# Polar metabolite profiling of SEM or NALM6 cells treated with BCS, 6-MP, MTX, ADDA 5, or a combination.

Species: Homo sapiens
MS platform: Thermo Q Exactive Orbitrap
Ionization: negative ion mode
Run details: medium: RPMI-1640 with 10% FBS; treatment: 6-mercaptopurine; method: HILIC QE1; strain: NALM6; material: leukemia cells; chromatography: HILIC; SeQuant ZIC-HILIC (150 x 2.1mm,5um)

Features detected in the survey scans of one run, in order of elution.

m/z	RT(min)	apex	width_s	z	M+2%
270.992	11.55	4.8e5	4	-	-
335.017	11.55	4.7e5	8	-	-
257.982	11.55	4.7e5	7	-	-
86.025	11.55	4.4e5	7	-	-
83.025	11.55	4.1e5	5	-	-
98.025	11.55	4.0e5	8	-	-
74.025	11.55	4.0e5	7	-	-
188.020	11.55	3.9e5	7	-	-
83.014	11.55	3.8e5	5	-	-
100.041	11.55	3.7e5	7	-	-
290.968	11.57	5.8e5	8	1	-
415.956	11.57	4.0e5	9	1	2
338.989	11.57	1.1e6	7	1	3
103.004	11.57	4.1e5	10	-	-
110.991	11.79	1.5e6	8	-	-
87.009	11.79	5.4e5	5	-	-
245.972	11.82	1.3e6	7	-	-
125.007	11.88	5.6e6	7	-	-
136.994	11.88	5.2e6	7	-	-
306.986	11.88	3.4e6	3	1	13
139.994	11.88	3.4e6	7	-	-
169.992	11.88	3.3e6	7	1	-
135.030	11.88	3.2e6	16	-	-
135.986	11.88	2.6e6	7	-	-
154.997	11.88	2.6e6	7	-	-
138.020	11.88	2.4e6	7	1	-
138.986	11.88	2.4e6	7	1	-
458.903	11.88	2.0e6	3	1	48
145.014	11.88	1.9e6	11	1	-
165.040	11.88	1.7e6	7	1	-
216.015	11.88	1.7e6	7	-	-
481.978	11.88	1.7e6	5	1	-
337.042	11.88	1.6e6	3	1	-
319.031	11.88	1.5e6	3	1	-
335.017	11.88	1.5e6	3	1	8
122.991	11.88	1.3e6	10	1	20
229.977	11.88	1.2e6	3	-	-
172.025	11.88	1.1e6	7	-	-
198.986	11.88	1.1e6	7	-	-
123.009	11.88	1.1e6	7	-	-
335.063	11.88	1.1e6	3	1	-
270.992	11.88	9.9e5	3	-	-
185.987	11.88	9.8e5	7	-	-
257.982	11.88	9.5e5	4	1	-
154.994	11.88	9.0e5	5	-	-
126.986	11.88	8.6e5	5	-	-
125.024	11.88	8.6e5	7	-	-
382.966	11.88	8.6e5	3	1	-
151.994	11.88	8.5e5	7	-	-
172.958	11.88	7.9e5	11	-	-
152.989	11.88	7.1e5	16	-	-
169.014	11.88	7.0e5	5	-	-
108.004	11.88	6.9e5	7	-	-
313.005	11.88	6.9e5	3	-	-
381.049	11.88	6.1e5	3	1	14
364.991	11.88	6.1e5	4	1	-
168.984	11.88	6.0e5	16	-	-
366.971	11.88	6.0e5	6	-	-
390.069	11.88	5.7e5	3	1	-
219.969	11.88	5.5e5	5	-	-
410.961	11.88	5.2e5	3	1	-
133.014	11.88	4.8e5	16	-	-
548.993	11.88	4.8e5	3	1	-
378.029	11.88	4.7e5	4	1	-
138.002	11.88	4.6e5	5	-	-
107.991	11.88	4.6e5	7	-	-
229.959	11.88	4.5e5	3	-	-
363.038	11.88	4.3e5	3	-	-
360.058	11.88	4.2e5	3	-	-
248.974	11.88	4.2e5	3	-	-
461.059	11.88	4.2e5	3	1	-
84.009	11.88	4.1e5	7	-	-
330.047	11.88	4.1e5	3	-	-
517.998	11.88	4.0e5	3	1	-
167.989	11.88	3.9e5	7	-	-
94.981	11.96	3.4e6	8	-	-
105.019	11.96	1.6e6	5	-	-
101.025	11.96	8.8e5	15	-	-
99.009	11.96	7.3e5	8	-	-
257.982	11.96	7.2e5	5	-	-
75.009	11.96	6.3e5	10	-	-
89.025	11.96	6.0e5	15	-	-
129.031	11.96	5.4e5	10	-	-
117.019	11.96	4.8e5	18	-	-
103.004	11.96	4.4e5	10	-	-
255.233	11.96	3.9e5	5	-	-
116.983	11.99	3.8e6	7	-	-
80.965	11.99	6.6e5	8	-	-
73.017	11.99	5.5e5	10	-	-
245.972	12.07	6.8e5	3	-	-
111.009	12.09	7.5e5	7	-	-
315.995	12.15	5.0e5	7	-	-
103.004	12.18	5.0e5	13	-	-
174.017	12.18	4.0e5	13	-	-
128.035	12.20	5.2e6	28	1	-
106.996	12.20	5.1e6	7	1	4
213.982	12.20	4.7e6	8	1	4
94.981	12.20	4.5e6	16	-	-
123.999	12.20	2.9e6	8	1	-
129.020	12.20	2.4e6	12	-	-
138.020	12.20	1.8e6	11	1	-
306.986	12.20	1.8e6	9	1	9
127.004	12.20	1.7e6	23	1	-
145.014	12.20	1.6e6	31	1	-
101.025	12.20	1.0e6	12	-	-
115.004	12.20	9.3e5	30	1	-
315.995	12.20	9.3e5	4	-	-
110.025	12.20	9.2e5	8	-	-
136.041	12.20	8.4e5	33	1	-
172.958	12.20	7.5e5	31	-	-
172.025	12.20	7.0e5	8	-	-
117.019	12.20	5.5e5	12	-	-
388.945	12.20	5.4e5	7	-	-
255.233	12.20	4.5e5	16	-	-
125.025	12.20	4.1e5	23	-	-
137.036	12.20	4.0e5	23	-	-
256.956	12.20	3.9e5	6	-	-
154.947	12.20	3.8e5	7	-	-
134.047	12.23	4.2e5	30	-	-
306.986	12.31	1.1e6	3	-	-
88.988	12.34	2.8e6	25	1	-
129.020	12.34	2.7e6	18	-	-
111.009	12.34	1.5e6	20	1	-
315.995	12.34	1.4e6	9	1	-
216.015	12.34	1.4e6	18	1	-
99.009	12.34	1.1e6	18	-	-
80.965	12.34	1.1e6	18	-	-
88.004	12.34	7.7e5	20	-	-
96.970	12.34	7.7e5	16	-	-
89.025	12.34	7.7e5	16	-	-
87.009	12.34	7.5e5	25	-	-
166.015	12.34	6.9e5	20	1	-
106.996	12.37	2.0e6	20	-	-
306.986	12.37	1.5e6	5	1	10
110.025	12.37	6.6e5	20	-	-
122.025	12.37	6.1e5	30	-	-
366.971	12.37	4.9e5	10	-	-
255.233	12.37	4.6e5	5	1	-
147.030	12.42	3.0e6	16	1	-
105.019	12.42	2.0e6	31	-	-
101.025	12.42	1.7e6	16	-	-
88.004	12.42	8.8e5	10	-	-
75.009	12.42	8.4e5	21	-	-
129.031	12.42	7.9e5	15	-	-
74.025	12.42	4.7e5	18	-	-
163.025	12.42	4.0e5	31	-	-
83.025	12.42	3.9e5	18	-	-
361.042	12.48	3.4e6	11	1	-
175.025	12.48	3.3e6	16	-	-
306.986	12.48	2.2e6	4	1	8
335.017	12.48	1.3e6	9	1	2
337.042	12.48	1.1e6	4	1	3
312.037	12.48	1.1e6	8	1	-
521.984	12.48	6.0e5	5	1	4
141.019	12.48	5.7e5	16	-	-
73.017	12.48	4.7e5	7	-	-
219.015	12.48	4.6e5	11	-	-
123.009	12.48	4.3e5	16	-	-
229.959	12.48	4.0e5	9	1	11
345.058	12.48	3.7e5	8	1	-
315.995	12.51	1.6e6	3	1	-
347.026	12.62	1.4e6	3	-	-
335.017	12.62	8.3e5	3	-	-
379.013	12.62	6.1e5	3	1	-
312.037	12.62	3.7e5	4	-	-
306.986	12.67	4.5e6	4	1	8
245.972	12.67	2.1e6	3	1	3
364.992	12.67	1.9e6	3	1	9
289.002	12.67	1.8e6	3	1	6
482.962	12.67	1.8e6	3	1	3
304.000	12.67	1.7e6	3	-	-
138.986	12.67	1.4e6	5	-	-
423.023	12.67	1.4e6	3	-	-
407.028	12.67	1.2e6	3	-	-
233.011	12.67	1.1e6	3	-	-
207.015	12.67	1.1e6	5	-	-
165.041	12.67	1.1e6	8	-	-
402.996	12.67	8.8e5	3	-	-
425.039	12.67	7.2e5	3	-	-
307.012	12.67	6.9e5	3	-	-
274.001	12.67	6.0e5	3	-	-
154.981	12.67	5.8e5	7	-	-
110.991	12.67	5.6e5	7	-	-
229.977	12.67	5.4e5	8	1	-
229.987	12.67	5.1e5	3	-	-
379.013	12.67	5.1e5	7	-	-
220.940	12.67	5.1e5	3	-	-
152.989	12.67	4.5e5	8	-	-
290.968	12.67	4.4e5	4	-	-
288.005	12.67	4.3e5	3	-	-
391.034	12.67	4.2e5	4	-	-
338.989	12.67	4.2e5	4	-	-
350.976	12.67	4.1e5	3	-	-
335.007	12.67	4.0e5	3	-	-
96.960	12.67	4.0e5	7	-	-
410.961	12.67	3.8e5	5	1	6
409.044	12.67	3.8e5	3	-	-
368.009	12.67	3.7e5	3	-	-
191.020	12.70	1.5e6	8	-	-
155.000	12.70	5.6e5	7	-	-
